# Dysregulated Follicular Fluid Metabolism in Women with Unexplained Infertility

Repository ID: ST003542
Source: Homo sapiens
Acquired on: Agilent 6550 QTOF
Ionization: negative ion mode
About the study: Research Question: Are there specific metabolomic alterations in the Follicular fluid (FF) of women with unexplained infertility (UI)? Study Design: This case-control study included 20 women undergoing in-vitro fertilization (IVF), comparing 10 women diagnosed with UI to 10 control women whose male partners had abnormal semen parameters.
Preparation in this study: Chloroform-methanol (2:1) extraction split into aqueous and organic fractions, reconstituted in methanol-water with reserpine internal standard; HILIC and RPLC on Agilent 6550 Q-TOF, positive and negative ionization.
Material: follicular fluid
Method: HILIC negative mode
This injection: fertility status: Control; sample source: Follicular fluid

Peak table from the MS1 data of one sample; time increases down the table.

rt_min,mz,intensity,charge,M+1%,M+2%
16.98,689.0048,9.2e2,-,-,-
16.98,757.0173,9.2e2,-,-,-
16.98,502.1984,9.1e2,-,-,-
16.98,698.9945,8.8e2,-,-,-
16.98,727.0111,8.8e2,-,-,-
16.98,697.0159,8.8e2,-,-,-
16.98,673.0075,8.7e2,-,-,-
16.98,330.9767,8.7e2,-,-,-
16.98,781.0090,8.6e2,-,-,-
16.98,723.0099,8.3e2,-,-,-
16.98,651.0085,8.2e2,-,-,-
16.98,755.0124,8.0e2,-,-,-
16.98,665.0182,7.3e2,-,-,-
16.98,653.0057,7.3e2,-,-,-
16.98,624.9978,6.2e2,-,-,-
17.00,441.2423,1.1e3,-,-,-
17.00,186.0714,1.1e3,-,-,-
17.00,833.0167,1.1e3,-,-,-
17.00,773.0140,1.1e3,-,-,-
17.00,744.9998,1.1e3,-,-,-
17.00,669.0041,9.2e2,-,-,-
17.00,713.0012,8.7e2,-,-,-
17.00,681.0016,8.4e2,-,-,-
17.00,803.0153,8.3e2,-,-,-
17.00,675.0011,8.0e2,-,-,-
17.00,627.0039,7.9e2,-,-,-
17.00,547.0667,7.5e2,-,-,-
17.00,658.9956,7.3e2,-,-,-
17.00,563.0043,7.1e2,-,-,-
17.00,599.0012,6.5e2,-,-,-
17.00,643.0049,6.4e2,-,-,-
17.04,242.1691,1.7e3,-,-,-
17.04,831.6417,1.6e3,-,-,-
17.04,450.0587,1.6e3,-,-,-
17.04,708.5754,1.1e3,-,-,-
17.04,635.0247,1.0e3,-,-,-
17.04,818.6118,9.7e2,-,-,-
17.04,844.6283,9.4e2,-,-,-
17.04,473.5625,8.9e2,-,-,-
17.04,727.0199,8.0e2,-,-,-
17.04,620.9985,7.7e2,-,-,-
17.04,329.2253,7.5e2,-,-,-
17.04,603.0013,6.2e2,-,-,-
17.04,655.0079,6.1e2,-,-,-
17.09,236.0985,1.9e3,-,-,-
17.09,459.1586,1.7e3,-,-,-
17.09,821.6105,1.6e3,1,47,-
17.09,390.1173,1.4e3,-,-,-
17.09,516.5544,1.2e3,-,-,-
17.09,436.5626,1.0e3,-,-,-
17.09,530.1965,9.4e2,-,-,-
17.09,510.0470,8.6e2,-,-,-
17.09,516.0479,8.5e2,-,-,-
17.09,703.0116,8.5e2,-,-,-
17.09,465.5599,8.3e2,-,-,-
17.09,395.0891,7.4e2,-,-,-
17.09,401.0710,7.2e2,-,-,-
17.09,419.0684,6.5e2,-,-,-
17.09,656.9401,6.1e2,-,-,-
17.09,426.0865,5.9e2,-,-,-
17.09,400.9948,5.7e2,-,-,-
17.13,195.0420,2.0e3,-,-,-
17.13,846.6393,1.5e3,-,-,-
17.13,362.1262,1.2e3,-,-,-
17.13,371.1003,1.0e3,-,-,-
17.13,309.0002,1.0e3,-,-,-
17.13,435.0722,8.7e2,-,-,-
17.13,152.0302,8.4e2,-,-,-
17.13,433.1613,8.3e2,-,-,-
17.13,835.6269,8.0e2,-,-,-
17.13,245.0900,7.6e2,-,-,-
17.13,442.0930,6.7e2,-,-,-
17.13,716.5836,6.4e2,-,-,-
17.13,743.0158,6.1e2,-,-,-
17.13,502.9876,5.6e2,-,-,-
17.17,397.2165,2.1e3,-,-,-
17.17,421.1457,1.1e3,-,-,-
17.17,489.1503,9.5e2,-,-,-
17.17,682.5759,9.2e2,-,-,-
17.17,502.1938,8.6e2,-,-,-
17.17,703.4782,8.3e2,-,-,-
17.17,485.2681,8.0e2,-,-,-
17.17,424.0859,7.9e2,-,-,-
17.17,488.1567,7.3e2,-,-,-
17.17,318.0881,6.9e2,-,-,-
17.17,718.5932,6.9e2,-,-,-
17.17,212.9649,6.7e2,-,-,-
17.17,870.0296,6.1e2,-,-,-
17.21,616.0493,1.9e3,-,-,-
17.21,515.0503,1.5e3,-,-,-
17.21,649.0507,1.3e3,-,-,-
17.21,220.1405,1.3e3,-,-,-
17.21,109.0255,1.3e3,-,-,-
17.21,414.1042,1.1e3,-,-,-
17.21,817.1252,1.1e3,-,-,-
17.21,547.0598,9.4e2,-,-,-
17.21,473.1675,9.0e2,-,-,-
17.21,717.4921,8.3e2,-,-,-
17.21,249.9699,8.0e2,-,-,-
17.21,341.1835,7.4e2,-,-,-
17.21,631.4929,5.9e2,-,-,-
17.27,389.1074,1.8e3,-,-,-
17.27,539.4195,1.3e3,-,-,-
17.27,684.5878,1.3e3,1,58,80
17.27,193.0422,1.1e3,-,-,-
17.27,425.2474,1.0e3,-,-,-
17.27,361.0933,1.0e3,-,-,-
17.27,190.9934,9.6e2,-,-,-
17.27,745.5237,9.3e2,-,-,-
17.27,731.5067,9.0e2,-,-,-
17.27,297.0932,8.2e2,-,-,-
17.27,280.9764,7.9e2,-,-,-
17.27,577.4722,6.1e2,-,-,-
17.27,116.9921,5.3e2,-,-,-
17.31,413.1008,1.8e3,-,-,-
17.31,319.0828,1.5e3,-,-,-
17.31,389.1011,1.4e3,-,-,-
17.31,773.5551,1.4e3,1,48,-
17.31,304.0540,1.2e3,-,-,-
17.31,710.0839,1.2e3,1,51,-
17.31,275.0429,1.2e3,-,-,-
17.31,430.1300,1.2e3,-,-,-
17.31,291.0251,1.1e3,-,-,-
17.31,551.4551,9.5e2,-,-,-
17.31,249.9670,7.9e2,-,-,-
17.31,409.2255,7.7e2,-,-,-
17.31,461.1530,6.3e2,-,-,-
17.31,180.9851,6.0e2,-,-,-
17.34,489.2663,2.1e3,1,34,-
17.34,417.1183,1.5e3,-,-,-
17.34,257.0625,1.5e3,-,-,-
17.34,275.0455,1.5e3,-,-,-
17.34,321.2023,1.3e3,-,-,-
17.34,333.0974,1.1e3,-,-,-
17.34,431.1634,9.9e2,-,-,-
17.34,728.6175,6.8e2,-,-,-
17.34,477.2082,6.8e2,-,-,-
17.34,335.1198,6.6e2,-,-,-
17.34,232.0569,6.6e2,-,-,-
17.34,367.0475,6.2e2,-,-,-
17.34,730.6192,5.7e2,-,-,-
17.34,758.6556,5.6e2,-,-,-
17.34,244.0193,5.4e2,-,-,-
17.36,246.0503,1.3e3,-,-,-
17.36,343.1001,1.0e3,-,-,-
17.36,669.4418,8.9e2,-,-,-
17.36,268.7939,8.6e2,-,-,-
17.36,277.0444,8.0e2,-,-,-
17.36,375.0938,7.1e2,-,-,-
17.36,433.0578,5.3e2,-,-,-
17.36,360.1289,5.1e2,-,-,-
17.36,197.9529,4.7e2,-,-,-
17.36,659.5251,4.6e2,-,-,-
17.41,330.0825,8.8e2,-,-,-
17.41,801.5853,8.3e2,-,-,-
17.41,485.1756,8.3e2,-,-,-
17.41,270.7920,8.1e2,-,-,-
17.41,726.0849,6.3e2,-,-,-
17.41,415.0487,5.9e2,-,-,-
17.41,266.7973,5.3e2,-,-,-
17.41,783.0205,3.7e2,-,-,-
17.48,198.9489,1.5e3,-,-,-
17.48,573.2362,6.5e2,-,-,-
17.48,829.6118,3.9e2,-,-,-
17.50,724.0695,7.8e2,-,-,-
17.50,343.0631,5.4e2,-,-,-
17.52,365.0406,8.0e2,-,-,-
17.52,443.1635,7.6e2,-,-,-
17.52,786.6898,4.9e2,-,-,-
17.52,138.8856,4.8e2,-,-,-
17.52,788.9965,4.5e2,-,-,-
17.52,713.0084,4.5e2,-,-,-
17.53,547.0650,9.0e2,-,-,-
17.55,125.0204,1.0e3,-,-,-
17.55,255.0435,5.2e2,-,-,-
17.55,281.2391,4.1e2,-,-,-
17.57,375.2661,1.1e3,-,-,-
17.57,403.2967,1.1e3,-,-,-
17.57,380.9693,5.0e2,-,-,-
17.57,879.0093,3.8e2,-,-,-
17.62,891.7020,6.9e2,1,69,-
17.62,137.0233,5.7e2,-,-,-
17.62,451.0679,5.6e2,-,-,-
17.62,839.0070,5.4e2,-,-,-
17.62,944.8017,5.1e2,-,-,-
17.64,177.8977,9.2e2,-,-,-
17.64,171.0142,7.7e2,-,-,-
17.64,893.7134,6.7e2,-,-,-
17.65,174.9476,1.2e3,-,-,-
17.65,946.8129,6.2e2,-,-,-
17.65,485.1684,5.5e2,-,-,-
17.65,757.0045,5.1e2,-,-,-
17.65,871.0222,4.9e2,-,-,-
17.65,618.0633,4.8e2,-,-,-
17.67,210.9252,1.7e3,-,-,-
17.67,572.0625,5.4e2,-,-,-
17.67,121.0258,5.3e2,-,-,-
17.69,288.9011,1.5e3,-,-,-
17.69,773.1362,1.4e3,1,57,-
17.69,214.9084,1.2e3,-,-,-
